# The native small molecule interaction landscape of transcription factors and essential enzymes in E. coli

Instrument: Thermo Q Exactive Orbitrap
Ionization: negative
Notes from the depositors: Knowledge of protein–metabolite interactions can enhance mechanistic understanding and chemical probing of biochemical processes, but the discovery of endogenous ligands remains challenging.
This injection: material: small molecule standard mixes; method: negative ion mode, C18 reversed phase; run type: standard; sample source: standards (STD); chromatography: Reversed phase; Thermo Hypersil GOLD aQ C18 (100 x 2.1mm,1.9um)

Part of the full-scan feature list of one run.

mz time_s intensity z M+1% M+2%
600.778 129 1.2e4 - - -
548.797 129 1.1e4 - - -
173.081 129 1.0e4 - - -
488.792 129 1.0e4 - - -
534.818 129 9.9e3 - - -
426.846 129 8.2e3 - - -
390.860 129 7.8e3 - - -
646.784 129 7.8e3 - - -
161.947 129 7.5e3 - - -
474.953 129 6.4e3 - - -
250.913 129 6.4e3 - - -
216.966 129 5.8e3 - - -
380.945 129 5.2e3 - - -
457.819 130 1.3e4 - - -
517.827 130 1.0e4 - - -
406.893 130 1.0e4 - - -
370.849 130 9.2e3 - - -
387.868 130 8.0e3 - - -
372.888 130 6.6e3 - - -
182.945 130 6.0e3 - - -
342.896 130 6.0e3 - - -
336.905 130 5.9e3 - - -
246.992 131 7.8e3 - - -
302.892 131 7.7e3 - - -
222.924 132 1.4e4 - - -
280.896 132 1.1e4 - - -
242.929 132 8.0e3 - - -
228.931 132 6.7e3 - - -
488.830 132 6.3e3 - - -
590.750 132 5.5e3 - - -
520.856 132 5.5e3 - - -
190.851 132 5.3e3 - - -
522.798 133 9.8e3 - - -
405.839 133 7.8e3 - - -
636.781 133 7.7e3 - - -
188.071 133 7.7e3 - - -
448.865 133 7.6e3 - - -
490.858 133 7.4e3 - - -
391.901 133 5.4e3 - - -
434.219 133 5.1e3 - - -
273.077 134 4.3e4 - - -
376.840 134 1.3e4 - - -
259.816 134 6.9e3 - - -
346.902 134 6.6e3 - - -
396.872 135 9.9e3 - - -
277.144 135 7.5e3 - - -
366.897 135 6.9e3 - - -
239.092 135 6.2e3 - - -
360.869 136 9.3e3 - - -
460.793 136 8.6e3 - - -
344.892 136 7.3e3 - - -
232.946 137 1.2e4 - - -
310.933 137 1.1e4 - - -
177.844 137 9.3e3 - - -
175.016 137 9.2e3 - - -
296.868 137 8.9e3 - - -
252.916 137 8.7e3 - - -
372.901 137 8.3e3 - - -
282.929 137 7.4e3 - - -
167.833 138 9.5e4 - - -
258.906 138 9.1e4 - - -
197.807 138 6.3e4 - - -
195.810 138 4.5e4 - - -
199.804 138 2.9e4 - - -
205.013 138 2.3e4 - - -
514.284 138 1.3e4 - - -
153.868 138 1.2e4 - - -
179.841 138 1.1e4 - - -
289.129 138 1.1e4 - - -
197.027 138 8.9e3 - - -
285.134 138 8.9e3 - - -
216.997 138 8.8e3 - - -
192.855 138 7.7e3 - - -
312.883 138 7.1e3 - - -
174.068 139 1.1e5 - - -
180.965 139 1.6e4 - - -
179.014 139 1.6e4 - - -
452.864 139 1.1e4 - - -
198.953 139 1.1e4 - - -
246.886 139 1.1e4 - - -
312.930 139 9.2e3 - - -
203.498 141 7.3e4 - - -
565.944 141 5.6e4 - - -
236.002 141 4.6e4 - - -
278.034 141 4.3e4 - - -
440.015 141 2.8e4 - - -
407.992 141 2.6e4 - - -
472.091 141 2.2e4 - - -
170.999 141 2.2e4 - - -
333.974 141 2.0e4 - - -
272.997 141 1.8e4 - - -
451.959 141 1.8e4 - - -
244.060 141 1.7e4 - - -
279.065 141 1.6e4 - - -
394.011 141 1.5e4 - - -
263.852 141 1.5e4 - - -
159.891 141 1.4e4 - - -
296.000 141 9.5e4 - - -
188.034 141 9.2e4 - - -
322.001 141 8.6e4 - - -
